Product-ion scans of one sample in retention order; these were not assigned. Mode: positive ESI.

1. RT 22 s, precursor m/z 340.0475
#m/z intensidad
71.0381 125
73.0337 76
88.0613 117
90.0600 70
177.0440 315
179.0399 999
181.0386 335
196.0614 103
217.1104 41
232.0422 118
234.0391 93
285.0400 45
285.0523 52
287.0452 157
323.1603 80

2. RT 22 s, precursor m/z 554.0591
#m/z intensidad
112.8947 999
114.8900 220
136.9386 171
165.9658 199
167.0351 178
170.0318 157
185.9558 164
188.8203 177
192.0282 298
194.0158 144
201.9308 166
207.9962 404
208.0112 248
226.1033 245
244.7897 234
262.7576 153
292.8725 309
300.9445 224
302.7416 284
304.7396 369
320.7256 477
323.9046 248
390.0255 255
455.7722 147
455.8505 184
472.5747 448
476.6577 300
524.7469 158

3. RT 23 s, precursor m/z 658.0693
#m/z intensidad
112.8950 461
114.8922 247
136.9400 510
207.9883 200
208.0123 278
218.9454 261
234.9173 387
268.8327 277
270.8290 213
292.8751 970
294.8760 512
296.8702 149
316.9228 282
332.8936 314
363.9503 163
387.9857 184
461.9231 186
474.8568 173
518.6661 139
524.7355 250
540.7022 149
546.7861 252
548.7872 205
557.8762 186
558.6824 151
559.8801 999
560.6929 172
564.7492 145

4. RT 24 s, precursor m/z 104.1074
#m/z intensidad
58.0660 564
59.0734 61
60.0815 741
104.1044 999

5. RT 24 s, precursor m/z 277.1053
#m/z intensidad
112.8951 406
136.9398 27
277.1045 999

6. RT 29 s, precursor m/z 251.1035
#m/z intensidad
55.0528 14
59.0540 23
94.9278 23
98.0779 18
109.0665 15
112.8902 30
121.0284 124
140.1444 39
149.0219 132
149.0612 164
168.9413 18
168.9536 55
175.1430 37
191.0837 19
191.1055 63
191.1237 13
191.1439 29
193.0065 32
193.0918 13
203.1114 27
205.1223 169
205.1583 20
215.1759 34
233.1166 267
233.1521 121
233.2014 50
234.1227 29
251.1072 999

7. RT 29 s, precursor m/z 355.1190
#m/z intensidad
101.0637 46
112.8941 163
114.8950 183
136.9403 157
140.1436 40
153.0308 42
160.8984 86
165.0707 117
172.9086 45
176.8742 76
225.0511 390
239.0726 70
257.0163 109
257.1017 91
272.8336 141
273.0872 169
281.0131 57
294.9307 999
310.8845 60
319.1942 122
337.1901 83
338.2289 63
338.3465 63

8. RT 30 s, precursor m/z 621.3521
#m/z intensidad
330.1586 999
414.2153 105
415.2281 115
425.1358 797

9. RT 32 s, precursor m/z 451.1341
#m/z intensidad
74.0970 15
112.8905 18
114.8933 6
275.0833 9
292.2039 17
331.1404 23
346.2542 5
352.8821 16
353.0237 10
353.0901 13
353.1590 5
364.2537 24
368.8669 16
374.2429 8
376.2641 68
377.0894 11
378.2483 8
391.2770 8
398.2050 6
434.2162 32
434.2816 20
451.1340 999

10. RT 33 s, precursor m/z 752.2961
#m/z intensidad
366.1144 348
376.2602 999
377.2635 920
425.1389 72
752.2855 63

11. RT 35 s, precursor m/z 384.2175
#m/z intensidad
59.0629 173
59.0879 11
88.1130 16
102.1321 8
171.1167 7
288.9323 19
331.2285 10
349.2482 9
367.2652 73
384.2179 999

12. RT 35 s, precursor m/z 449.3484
#m/z intensidad
74.0979 118
133.0639 9
134.0689 9
293.1794 7
298.1364 6
351.1079 13
376.2626 101
393.0789 5
414.1717 6
432.2100 25
449.3510 999

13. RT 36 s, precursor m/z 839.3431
#m/z intensidad
425.1384 275
453.1696 999
463.3660 198
464.3699 230
839.3472 204

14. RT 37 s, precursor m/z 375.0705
#m/z intensidad
59.0597 109
129.1061 40
140.1359 84
149.0571 425
149.0729 87
162.0533 91
181.1837 96
283.1027 239
292.1979 182
292.8944 244
293.1541 183
293.1855 366
294.1748 183
301.1846 247
316.2526 253
357.3397 67
358.1380 202
358.2168 337
358.2782 135
375.0754 999

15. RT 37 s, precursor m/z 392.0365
#m/z intensidad
149.0239 300
150.0261 133
199.1111 44
205.0854 60
302.1893 145
315.2249 56
318.2947 56
374.2334 101
374.2607 40
375.2453 359
376.2616 999

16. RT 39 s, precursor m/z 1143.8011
#m/z intensidad
376.2612 519
393.2866 892
751.5132 283
768.5406 999
1143.7943 314

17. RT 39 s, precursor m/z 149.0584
#m/z intensidad
51.0267 56
65.0405 298
77.0400 490
93.0335 221
105.0342 672
121.0288 402
149.0591 999

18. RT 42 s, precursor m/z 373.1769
#m/z intensidad
59.0625 782
316.2706 35
355.3304 35
356.1256 57
356.1451 58
356.2323 66
373.1752 999

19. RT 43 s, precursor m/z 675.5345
#m/z intensidad
140.1419 20
300.2774 339
376.2601 175
437.1943 24
460.4147 146
486.4298 43
487.9054 502
599.5490 246
675.5319 999

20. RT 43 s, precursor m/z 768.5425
#m/z intensidad
376.2599 999
393.2870 666
453.1669 57
454.1718 73
751.5147 130
768.5420 294

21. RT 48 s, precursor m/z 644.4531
#m/z intensidad
230.2482 999
644.4603 777

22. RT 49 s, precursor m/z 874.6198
#m/z intensidad
460.4132 999
689.6473 142
874.6202 585

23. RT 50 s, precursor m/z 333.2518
#m/z intensidad
105.0354 35
106.0361 20
107.0830 12
136.1186 25
149.0573 193
150.0641 190
166.1179 15
191.1789 33
192.1834 52
208.0295 24
208.0519 11
210.1889 29
223.0534 12
224.0702 39
249.1944 17
250.1868 25
252.1909 19
259.1769 31
259.1958 14
273.0844 16
277.1912 39
282.0440 18
284.1921 13
298.2458 66
315.2093 18
316.1272 59
316.2354 49
333.2560 999

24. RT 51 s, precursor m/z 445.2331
#m/z intensidad
59.0631 163
102.1239 11
102.1347 13
202.9655 64
220.9728 81
315.0885 11
322.8987 8
325.1778 8
333.0985 67
354.2270 8
385.2511 13
428.3219 35
428.8931 18
445.2339 999

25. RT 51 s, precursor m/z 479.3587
#m/z intensidad
88.1133 154
102.1263 9
111.0964 8
149.0614 11
201.2335 7
300.2797 7
308.1946 10
341.1885 18
359.1887 7
374.2479 25
381.1096 59
381.2625 8
392.2603 17
392.2879 8
419.0801 10
419.1241 8
419.1740 10
438.2035 8
460.4043 10
462.1806 20
462.2050 43
462.3492 10
479.3595 999

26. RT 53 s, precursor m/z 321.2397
#m/z intensidad
58.0747 6
69.0731 13
88.1088 7
111.1153 45
112.1172 13
112.1287 13
123.0784 9
140.1420 14
191.1433 11
200.1752 42
216.1667 12
219.1768 18
238.1482 24
238.1929 6
260.9453 26
261.1825 13
303.1376 28
303.2318 55
303.2491 59
304.2162 21
304.2338 27
321.2430 999

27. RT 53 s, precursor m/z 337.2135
#m/z intensidad
59.0626 999
211.1554 56
279.0953 114
320.0661 69

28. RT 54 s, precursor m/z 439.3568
#m/z intensidad
58.0671 54
140.1420 74
300.2780 999
300.7814 55
439.3560 102

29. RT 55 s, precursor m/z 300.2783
#m/z intensidad
58.0676 176
123.1172 8
140.1426 163
165.0932 8
171.1269 8
209.1518 45
235.1667 72
261.1873 25
263.7347 65
264.2333 12
265.2128 22
275.1974 34
282.2569 15
282.3067 14
283.1694 14
283.1889 8
283.2323 12
283.2660 11
300.2795 999

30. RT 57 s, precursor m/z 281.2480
#m/z intensidad
122.0331 45
149.0221 619
150.0269 817
151.0277 999
205.0883 99
206.0865 115
207.0930 264
263.1866 42
263.2368 79
281.2514 275

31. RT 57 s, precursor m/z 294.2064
#m/z intensidad
57.0729 43
133.1022 41
137.0580 53
161.0960 576
165.0526 132
175.1120 67
179.1069 164
203.1068 433
221.1169 999
277.1798 331
277.2392 52
294.2095 616

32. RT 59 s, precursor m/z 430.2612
#m/z intensidad
88.1129 886
269.2663 38
333.3051 62
350.3315 36
413.2328 46
430.2568 999

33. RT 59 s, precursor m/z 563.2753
#m/z intensidad
59.0628 37
59.0708 34
179.0017 20
335.1312 41
462.1823 80
480.1922 98
503.0917 67
503.1581 67
503.1961 33
503.2231 50
563.2776 999

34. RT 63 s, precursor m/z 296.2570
#m/z intensidad
149.0226 999
205.0860 170
279.1590 252
296.2561 181

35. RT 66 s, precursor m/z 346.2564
#m/z intensidad
98.9851 510
121.1041 231
135.0791 107
174.9926 230
176.9849 209
176.9953 158
199.1046 113
207.0890 168
213.1437 140
237.1880 147
251.0048 127
253.0028 216
255.1527 165
265.1769 458
297.2051 333
297.2348 145
311.1595 121
311.1850 162
328.2147 139
329.0097 999
329.0779 149
329.0971 125
329.1609 146
329.2086 104
329.2244 299
329.2390 194
329.2579 104
329.2754 201

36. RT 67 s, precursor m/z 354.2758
#m/z intensidad
88.1130 731
103.0728 40
319.2695 102
336.2751 43
337.2758 275
354.2779 999

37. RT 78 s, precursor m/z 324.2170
#m/z intensidad
97.0688 33
107.0475 26
115.0737 18
121.1026 46
135.0808 29
136.0858 48
149.0226 433
179.0512 22
201.1312 23
205.0825 202
238.1660 26
279.0968 28
279.1546 351
279.1798 21
283.1709 42
289.2142 42
306.2502 65
307.1100 58
307.2659 109
324.2125 999

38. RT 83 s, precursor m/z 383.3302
#m/z intensidad
81.0694 18
149.0568 24
219.1356 10
261.1446 20
295.1814 12
301.1419 256
365.2364 13
365.3308 19
383.3326 999

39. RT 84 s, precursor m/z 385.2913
#m/z intensidad
59.0622 229
88.1134 90
109.0604 51
116.0507 62
137.1308 57
165.1249 63
172.1131 64
172.1298 64
218.1299 97
220.9805 97
297.1933 85
298.2741 113
302.9188 57
303.1460 85
310.2488 115
327.2744 89
332.3079 179
350.3105 214
353.2582 999
355.2727 339
367.2671 60
367.2893 125
367.3476 313
368.3923 558

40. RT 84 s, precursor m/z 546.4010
#m/z intensidad
89.0598 10
133.0853 24
165.0865 12
177.1125 10
184.0723 147
247.2028 13
291.2331 38
403.2342 47
528.3418 13
529.3748 214
546.3934 999

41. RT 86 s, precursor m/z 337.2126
#m/z intensidad
59.0623 999
172.1136 70
337.2166 894

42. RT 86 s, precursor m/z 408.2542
#m/z intensidad
88.0212 67
88.1132 999
116.0543 193
133.0848 62
149.0224 468
149.0488 66
151.0492 44
172.1122 617
195.1226 313
207.0265 52
209.0276 155
216.1500 53
223.0721 160
225.0556 148
225.0752 134
241.2073 56
251.0478 142
299.0820 155
321.1394 209
321.1549 144
367.1975 69
373.2974 69
391.1175 301
391.2491 106
391.2809 390
391.3092 159
391.3497 106

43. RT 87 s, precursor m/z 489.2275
#m/z intensidad
59.0613 24
105.0735 162
119.0453 35
133.0914 27
143.0829 29
229.0780 36
249.1145 25
369.1674 237
387.0772 109
391.3594 63
392.3398 347
392.3688 79
406.1974 16
409.3721 96
429.2094 16
429.2445 49
489.2275 999

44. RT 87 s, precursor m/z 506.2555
#m/z intensidad
105.0702 58
249.1132 48
365.2688 999
369.1758 46
489.2307 406

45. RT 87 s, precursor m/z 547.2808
#m/z intensidad
59.0615 67
121.0630 33
133.0843 30
165.0904 36
177.1101 37
184.0759 281
185.0741 45
210.1258 25
247.2108 33
248.2104 36
291.2290 58
336.2662 40
403.2249 22
403.2487 66
404.2332 49
529.3783 78
530.3788 542
547.2823 999

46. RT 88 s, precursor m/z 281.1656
#m/z intensidad
149.0222 541
150.0258 706
151.0280 999
206.0880 111
207.0906 147
281.1666 350

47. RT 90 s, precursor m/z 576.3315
#m/z intensidad
88.1131 168
89.0643 46
133.0875 47
281.1688 51
283.1693 103
413.2814 41
413.3044 52
455.2058 54
459.2413 230
479.3768 120
479.3989 360
496.4213 999
518.3053 56
518.3274 217

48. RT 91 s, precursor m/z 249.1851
#m/z intensidad
81.0687 22
91.0529 32
105.0676 55
107.0465 73
108.0560 73
109.0575 26
109.0951 17
119.0498 63
123.0492 28
133.0633 105
136.0795 58
137.0668 19
137.0816 49
147.0822 20
149.0599 30
149.1012 86
151.0768 72
151.1455 61
161.0938 102
163.1096 21
163.1223 21
164.1107 160
165.1215 150
166.1285 43
175.1091 33
179.1129 78
193.1257 156
249.1871 999

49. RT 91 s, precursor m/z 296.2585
#m/z intensidad
149.0228 999
205.0853 158
279.1599 173

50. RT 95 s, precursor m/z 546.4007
#m/z intensidad
86.0983 41
89.0596 83
104.1035 120
121.0652 41
133.0881 72
177.1108 41
184.0731 916
247.2089 74
268.1954 46
271.1688 41
291.2275 150
341.2919 58
403.2315 246
449.3784 106
466.4124 132
485.2670 55
487.2247 55
487.2590 55
528.3273 65
528.3555 303
529.3785 999

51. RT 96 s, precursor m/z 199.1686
#m/z intensidad
54.9859 51
69.0711 115
71.9556 59
84.0794 111
98.9746 999
111.1170 110
127.0848 117
127.1023 78
134.9560 60
139.9991 91
140.0092 41
157.0913 43
157.1030 130
157.9742 464
158.0121 605
180.9841 93

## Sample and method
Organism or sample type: Mus musculus
Study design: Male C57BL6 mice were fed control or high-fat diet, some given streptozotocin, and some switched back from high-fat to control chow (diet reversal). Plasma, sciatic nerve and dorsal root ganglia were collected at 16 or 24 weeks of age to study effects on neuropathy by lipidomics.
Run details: material: dorsal root ganglia; time: 24 weeks of age; treatment: high-fat diet plus streptozotocin; strain: C57BL/6
Study: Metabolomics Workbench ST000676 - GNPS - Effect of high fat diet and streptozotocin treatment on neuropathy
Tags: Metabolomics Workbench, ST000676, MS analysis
